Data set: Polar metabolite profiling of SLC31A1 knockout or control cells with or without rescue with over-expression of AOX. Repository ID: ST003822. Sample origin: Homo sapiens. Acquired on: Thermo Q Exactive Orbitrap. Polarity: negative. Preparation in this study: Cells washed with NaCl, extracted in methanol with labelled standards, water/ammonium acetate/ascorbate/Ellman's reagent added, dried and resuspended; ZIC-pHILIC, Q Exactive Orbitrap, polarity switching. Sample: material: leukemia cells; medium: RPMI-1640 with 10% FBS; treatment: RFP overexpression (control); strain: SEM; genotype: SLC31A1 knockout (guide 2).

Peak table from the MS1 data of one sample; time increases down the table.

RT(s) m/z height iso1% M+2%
637 306.052 1.4e5 - -
637 277.145 1.3e5 - -
637 146.025 1.3e5 - -
637 466.090 1.1e5 - -
637 531.084 1.1e5 - -
637 352.042 1.1e5 - -
637 469.048 1.0e5 - -
637 537.109 9.8e4 - -
637 578.107 9.2e4 - -
637 343.032 8.5e4 - -
637 485.080 8.0e4 - -
637 411.105 7.8e4 - -
637 386.017 7.6e4 - -
638 452.993 2.0e5 - -
638 182.997 2.0e5 - -
638 332.063 2.0e5 - -
638 197.977 2.0e5 - -
638 197.009 2.0e5 - -
638 459.001 1.6e5 - -
638 201.041 1.6e5 - -
638 422.790 1.5e5 - -
638 426.983 1.0e5 - -
638 336.058 9.1e4 - -
638 463.074 8.9e4 - -
638 237.025 7.5e4 - -
640 217.036 1.6e6 9 -
640 88.988 1.3e6 - -
640 456.993 9.8e5 - -
640 279.053 6.1e5 - -
640 273.025 4.2e5 22 -
640 438.982 3.3e5 - -
640 467.085 2.6e5 - -
640 534.969 2.2e5 - -
640 647.007 1.9e5 - -
640 105.757 1.6e5 - -
640 381.038 1.5e5 - -
640 145.051 1.4e5 - -
640 135.016 1.4e5 - -
640 112.999 1.2e5 - -
640 571.090 1.0e5 - -
640 308.052 9.7e4 - -
640 368.009 9.2e4 - -
640 536.959 9.1e4 - -
640 290.009 8.8e4 - -
640 555.123 8.6e4 - -
640 228.984 7.7e4 - -
640 634.048 7.4e4 - -
641 497.056 1.5e5 - -
641 535.038 8.0e4 - -
641 135.071 7.1e5 - -
641 157.012 4.5e5 - -
641 365.085 3.4e5 - -
641 207.026 3.1e5 - -
641 289.033 2.9e5 - -
641 207.094 1.3e5 - -
641 198.060 9.4e4 - -
641 101.004 9.2e4 - -
641 328.938 8.0e4 - -
641 397.965 7.6e4 - -
643 257.982 8.4e4 - -
643 117.019 1.4e6 - -
643 378.037 1.2e6 - -
643 311.062 9.4e5 12 4
643 351.038 9.1e5 - -
643 423.047 3.1e5 - -
643 578.961 1.8e5 28 -
643 445.063 1.5e5 36 -
643 142.015 1.4e5 - -
643 423.253 1.3e5 - -
643 350.026 9.7e4 - -
643 154.047 8.7e4 - -
643 411.079 8.5e4 - -
644 317.052 1.9e5 - -
644 135.025 9.5e5 - -
644 362.042 6.1e5 - -
644 136.036 2.4e5 - -
644 291.036 2.3e5 17 -
644 372.004 1.1e5 - -
644 185.987 9.3e4 - -
644 143.072 9.1e4 - -
646 363.069 8.1e5 17 -
646 364.041 2.7e5 - -
646 104.035 2.2e5 - -
646 176.020 1.9e5 - -
646 135.039 1.9e5 - -
646 135.056 1.6e5 - -
646 355.053 1.3e5 - -
646 424.055 1.2e5 - -
646 172.025 1.1e5 - -
646 223.046 9.3e4 - -
646 144.031 8.1e4 - -
646 206.937 7.4e4 - -
647 282.020 1.9e5 - -
647 439.091 1.1e5 - -
647 229.036 1.0e5 - -
648 99.009 9.8e5 - -
648 135.072 4.8e5 - -
648 505.989 2.8e5 - -
648 199.171 1.5e5 - -
648 213.007 1.3e5 - -
648 275.014 8.6e4 - -
649 317.016 2.4e5 30 -
649 403.999 5.7e5 29 -
649 197.996 2.5e5 - -
649 154.004 1.8e5 - -
649 539.126 1.4e5 - -
649 263.475 1.4e5 - -
649 362.085 1.2e5 - -
649 153.019 1.1e5 - -
649 135.045 1.1e5 - -
649 197.913 9.8e4 - -
649 135.014 9.2e4 - -
649 374.074 8.8e4 - -
649 424.965 8.3e4 - -
651 78.959 3.1e5 - -
651 323.029 2.2e5 6 -
651 234.062 1.1e5 - -
651 157.087 8.8e4 - -
651 230.025 8.1e4 - -
651 149.046 7.8e4 - -
651 120.999 7.4e4 - -
652 461.058 5.3e5 24 -
652 291.084 2.8e5 - -
652 71.014 2.8e5 - -
652 197.978 2.0e5 - -
652 189.021 1.5e5 - -
652 249.025 1.3e5 - -
652 633.001 1.2e5 - -
652 130.015 9.6e4 - -
652 481.064 8.7e4 - -
653 350.042 2.2e5 - -
653 381.048 1.5e5 - -
653 527.959 1.1e5 - -
654 132.030 1.6e6 - -
654 175.036 1.2e6 - -
654 309.047 9.4e5 11 -
654 99.009 9.1e5 - -
654 335.074 4.3e5 17 -
654 112.988 3.9e5 - -
654 329.052 1.2e5 - -
654 198.061 1.0e5 - -
654 112.999 9.8e4 - -
654 87.045 9.4e4 - -
654 179.020 8.8e4 - -
654 139.004 8.5e4 - -
654 251.041 8.1e4 - -
654 482.048 7.5e4 - -
654 172.958 7.5e4 - -
655 254.991 2.8e5 - -
655 570.075 2.7e5 - -
655 289.116 2.2e5 - -
655 479.105 1.9e5 23 -
655 93.035 1.8e5 - -
655 114.020 1.3e5 - -
655 185.082 9.9e4 - -
655 201.041 8.7e4 - -
655 185.987 7.7e4 - -
656 362.052 1.4e6 12 -
656 483.044 1.9e5 20 -
657 379.089 2.9e5 - -
657 187.025 1.1e5 - -
657 201.052 9.3e4 - -
657 335.990 7.9e4 - -
657 176.040 7.5e4 - -
658 241.012 4.2e5 - -
658 99.009 9.3e5 - -
658 275.041 6.9e5 12 -
658 281.052 3.3e5 - -
658 134.989 3.0e5 - -
658 299.041 2.8e5 12 -
658 263.041 2.7e5 - -
658 197.977 2.3e5 - -
658 357.047 1.9e5 10 -
658 221.031 1.2e5 - -
658 527.068 1.2e5 - -
658 310.989 1.1e5 - -
658 185.112 9.6e4 - -
658 101.061 9.0e4 - -
658 151.051 7.9e4 - -
658 268.039 7.6e4 - -
658 453.036 7.5e4 - -
659 319.044 2.3e5 5 -
660 451.074 7.5e5 19 -
660 417.069 1.5e5 - -
660 118.030 1.4e5 - -
660 129.031 1.4e5 - -
660 519.100 8.6e4 - -
661 140.035 7.8e4 - -
661 157.051 7.7e4 - -
663 112.988 4.2e5 - -
663 144.031 9.9e4 - -
663 171.067 7.4e4 - -
664 72.993 3.5e5 - -
664 337.011 1.4e5 - -
664 495.081 9.7e4 - -
664 120.999 8.2e4 - -
664 169.008 7.8e4 - -
666 368.978 1.3e5 - -
666 303.084 4.3e5 - -
666 135.025 4.0e5 - -
